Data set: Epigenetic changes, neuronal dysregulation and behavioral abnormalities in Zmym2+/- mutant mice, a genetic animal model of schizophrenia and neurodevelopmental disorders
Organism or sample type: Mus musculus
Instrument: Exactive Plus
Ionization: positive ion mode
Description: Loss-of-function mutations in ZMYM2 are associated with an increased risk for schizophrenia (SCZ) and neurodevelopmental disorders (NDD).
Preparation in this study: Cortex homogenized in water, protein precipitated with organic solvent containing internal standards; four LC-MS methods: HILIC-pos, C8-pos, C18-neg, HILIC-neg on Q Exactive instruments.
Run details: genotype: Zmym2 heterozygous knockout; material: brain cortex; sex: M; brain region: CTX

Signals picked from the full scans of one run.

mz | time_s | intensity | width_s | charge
814.115 | 567 | 9.6e4 | 2 | -
554.480 | 567 | 9.0e4 | 7 | -
528.464 | 567 | 7.4e4 | 7 | -
327.009 | 567 | 7.2e4 | 6 | -
372.320 | 568 | 7.5e4 | 3 | -
598.542 | 568 | 7.4e4 | 2 | -
348.312 | 568 | 7.8e4 | 61 | -
638.609 | 568 | 4.2e5 | 3 | -
433.332 | 568 | 1.7e5 | 293 | -
884.614 | 568 | 1.6e5 | 4 | -
618.546 | 568 | 1.6e5 | 2 | -
797.668 | 568 | 1.5e5 | 4 | -
733.559 | 568 | 1.3e5 | 9 | -
570.474 | 568 | 9.9e4 | 11 | -
771.654 | 568 | 7.4e4 | 4 | -
610.541 | 568 | 7.2e4 | 3 | -
311.259 | 568 | 7.2e4 | 4 | -
696.503 | 568 | 1.3e5 | 8 | -
565.520 | 568 | 8.2e4 | 9 | -
514.448 | 568 | 8.2e4 | 2 | -
620.598 | 569 | 7.0e5 | 4 | 1
901.604 | 569 | 1.1e5 | 3 | -
898.630 | 569 | 9.9e4 | 2 | -
269.212 | 569 | 9.4e4 | 4 | -
484.437 | 569 | 8.1e4 | 5 | -
833.659 | 569 | 2.9e5 | 7 | 1
907.622 | 569 | 2.5e5 | 3 | 1
721.508 | 569 | 1.7e5 | 11 | -
833.705 | 569 | 1.6e5 | 4 | -
584.454 | 569 | 9.2e4 | 7 | -
841.618 | 569 | 8.4e4 | 2 | -
620.562 | 569 | 1.0e5 | 2 | -
388.255 | 569 | 7.3e4 | 2 | -
578.587 | 569 | 9.7e4 | 2 | -
566.552 | 569 | 8.2e4 | 8 | -
444.406 | 569 | 7.9e4 | 2 | -
481.463 | 570 | 1.3e5 | 5 | -
603.535 | 570 | 1.3e5 | 6 | -
514.412 | 570 | 7.7e4 | 9 | -
563.523 | 570 | 4.6e5 | 13 | -
642.581 | 570 | 2.0e5 | 2 | 1
605.513 | 570 | 1.3e5 | 5 | -
668.562 | 570 | 1.3e5 | 3 | -
625.519 | 570 | 1.0e5 | 4 | -
673.518 | 570 | 9.2e4 | 2 | -
287.082 | 570 | 7.9e4 | 2 | -
707.503 | 570 | 1.5e5 | 3 | 1
467.410 | 570 | 8.0e4 | 5 | -
498.453 | 570 | 7.7e4 | 5 | -
467.447 | 570 | 7.7e4 | 2 | -
453.358 | 570 | 7.2e4 | 5 | -
700.589 | 570 | 4.7e5 | 3 | 1
744.635 | 570 | 1.6e5 | 6 | 1
512.432 | 570 | 1.2e5 | 294 | -
743.580 | 570 | 8.3e4 | 3 | -
258.280 | 570 | 7.0e4 | 3 | -
288.278 | 571 | 1.1e5 | 2 | -
853.679 | 571 | 9.5e4 | 3 | -
532.441 | 571 | 7.8e4 | 8 | -
236.066 | 571 | 2.8e5 | 3 | -
757.590 | 571 | 1.5e5 | 3 | -
236.064 | 571 | 1.4e5 | 2 | -
551.505 | 571 | 8.1e4 | 3 | -
726.542 | 571 | 4.9e5 | 4 | 1
773.653 | 571 | 3.2e5 | 3 | 1
768.589 | 571 | 3.0e5 | 4 | 1
600.557 | 571 | 1.8e5 | 8 | -
664.625 | 571 | 1.8e5 | 4 | -
866.637 | 571 | 1.6e5 | 3 | -
596.598 | 571 | 1.4e5 | 2 | -
933.638 | 571 | 1.2e5 | 3 | 1
742.576 | 571 | 1.0e5 | 5 | -
569.434 | 571 | 1.0e5 | 12 | -
570.510 | 571 | 9.8e4 | 17 | -
775.255 | 571 | 8.5e4 | 3 | -
910.631 | 571 | 8.5e4 | 2 | -
614.537 | 571 | 8.4e4 | 5 | -
776.254 | 571 | 8.2e4 | 1 | -
799.642 | 571 | 7.5e4 | 3 | -
857.720 | 572 | 2.7e5 | 3 | 1
804.638 | 572 | 1.8e5 | 6 | -
889.651 | 572 | 1.2e5 | 3 | -
774.254 | 572 | 1.1e5 | 3 | -
916.647 | 572 | 9.3e4 | 3 | -
370.356 | 572 | 8.3e4 | 5 | -
379.322 | 572 | 7.3e4 | 2 | -
833.612 | 572 | 7.1e4 | 3 | -
269.212 | 572 | 7.0e4 | 10 | -
647.617 | 572 | 1.2e5 | 3 | -
477.370 | 572 | 1.0e5 | 25 | -
654.531 | 572 | 7.2e4 | 6 | -
912.622 | 572 | 2.0e5 | 3 | 1
758.651 | 572 | 1.9e5 | 7 | -
928.586 | 572 | 1.3e5 | 3 | 1
914.665 | 572 | 8.7e4 | 2 | 1
756.552 | 572 | 8.1e4 | 6 | -
787.670 | 572 | 7.4e4 | 3 | -
832.664 | 572 | 5.6e5 | 3 | -
888.649 | 572 | 1.7e5 | 3 | -
564.527 | 572 | 1.2e5 | 5 | -
865.268 | 572 | 1.1e5 | 3 | 1
834.672 | 572 | 1.0e5 | 2 | -
724.610 | 572 | 7.8e4 | 5 | -
567.575 | 572 | 7.0e4 | 3 | -
652.588 | 573 | 4.7e5 | 4 | 1
800.559 | 573 | 4.3e5 | 3 | -
792.673 | 573 | 2.6e5 | 4 | 1
643.572 | 573 | 1.4e5 | 3 | -
864.268 | 573 | 9.4e4 | 4 | -
245.267 | 573 | 7.3e4 | 2 | -
892.644 | 573 | 4.0e5 | 4 | 1
934.603 | 573 | 3.8e5 | 3 | 1
659.503 | 573 | 1.1e5 | 5 | -
759.653 | 573 | 8.9e4 | 5 | -
844.584 | 573 | 1.4e5 | 3 | 1
251.047 | 573 | 8.3e4 | 264 | -
626.537 | 573 | 7.1e4 | 5 | -
642.569 | 573 | 3.4e5 | 3 | -
343.285 | 573 | 1.0e5 | 9 | -
457.272 | 573 | 8.1e4 | 9 | -
823.542 | 573 | 7.7e4 | 3 | -
865.652 | 574 | 7.1e5 | 5 | -
645.546 | 574 | 6.8e5 | 3 | -
756.635 | 574 | 2.5e5 | 8 | 1
633.508 | 574 | 2.3e5 | 6 | 1
842.592 | 574 | 1.5e5 | 5 | -
256.264 | 574 | 1.4e5 | 9 | -
624.521 | 574 | 1.2e5 | 4 | -
644.562 | 574 | 1.1e5 | 3 | -
649.518 | 574 | 8.8e4 | 4 | -
652.516 | 574 | 7.3e4 | 4 | -
300.290 | 574 | 7.1e4 | 6 | -
602.589 | 574 | 1.8e5 | 3 | -
886.630 | 574 | 1.5e5 | 7 | 1
655.337 | 574 | 1.0e5 | 41 | -
848.554 | 574 | 7.6e4 | 3 | -
355.285 | 574 | 9.0e4 | 12 | -
226.181 | 574 | 7.1e4 | 11 | -
532.441 | 574 | 7.0e4 | 4 | -
703.599 | 575 | 4.1e5 | 3 | 1
646.551 | 575 | 3.8e5 | 3 | 1
642.580 | 575 | 1.8e5 | 2 | -
842.656 | 575 | 1.8e5 | 4 | -
799.670 | 575 | 1.7e5 | 4 | -
627.536 | 575 | 1.7e5 | 3 | -
744.649 | 575 | 1.6e5 | 3 | -
355.321 | 575 | 1.2e5 | 11 | -
735.516 | 575 | 1.0e5 | 2 | -
740.604 | 575 | 9.7e4 | 15 | -
718.635 | 575 | 9.4e4 | 5 | -
765.585 | 575 | 9.2e4 | 2 | -
287.237 | 575 | 8.9e4 | 3 | -
284.332 | 575 | 7.4e4 | 2 | -
234.951 | 575 | 7.1e4 | 6 | -
444.406 | 575 | 7.1e4 | 11 | -
342.309 | 575 | 2.5e5 | 3 | -
361.274 | 575 | 1.7e5 | 3 | -
752.507 | 575 | 1.2e5 | 3 | -
425.400 | 575 | 7.0e4 | 4 | -
689.200 | 575 | 9.7e4 | 3 | -
376.343 | 575 | 8.8e4 | 36 | -
464.375 | 575 | 8.2e4 | 4 | -
750.593 | 575 | 7.8e4 | 4 | -
762.646 | 575 | 4.8e5 | 4 | 1
360.324 | 575 | 8.2e4 | 11 | -
269.248 | 576 | 1.1e5 | 37 | -
430.390 | 576 | 9.8e4 | 29 | -
651.533 | 576 | 8.5e4 | 3 | -
646.578 | 576 | 7.2e4 | 3 | -
456.405 | 576 | 1.3e5 | 293 | -
894.635 | 576 | 8.6e4 | 5 | -
625.520 | 576 | 8.1e4 | 3 | -
450.158 | 576 | 8.1e4 | 10 | -
624.641 | 576 | 4.3e5 | 4 | 1
640.624 | 576 | 3.5e5 | 4 | 1
868.607 | 576 | 1.8e5 | 4 | 1
815.711 | 576 | 1.4e5 | 3 | 1
651.652 | 576 | 1.0e5 | 4 | -
684.571 | 576 | 8.1e4 | 2 | -
766.656 | 577 | 6.5e5 | 3 | 1
604.603 | 577 | 7.9e4 | 1 | -
413.327 | 577 | 7.1e4 | 2 | -
785.591 | 577 | 7.0e4 | 2 | -
660.592 | 577 | 6.9e4 | 1 | -
628.604 | 577 | 2.8e5 | 3 | 1
616.584 | 577 | 1.5e5 | 3 | -
559.514 | 577 | 8.4e4 | 10 | -
807.574 | 577 | 7.3e4 | 6 | -
591.498 | 577 | 7.1e4 | 2 | -
774.539 | 577 | 7.1e5 | 4 | 1
859.518 | 577 | 1.7e5 | 2 | -
637.306 | 577 | 1.3e5 | 8 | -
414.358 | 577 | 1.2e5 | 10 | -
608.598 | 578 | 3.1e5 | 3 | 1
796.621 | 578 | 2.4e5 | 6 | -
794.607 | 578 | 2.1e5 | 4 | 1
447.347 | 578 | 2.0e5 | 297 | -
748.586 | 578 | 1.8e5 | 3 | 1
630.581 | 578 | 1.6e5 | 3 | -
842.528 | 578 | 1.4e5 | 2 | -
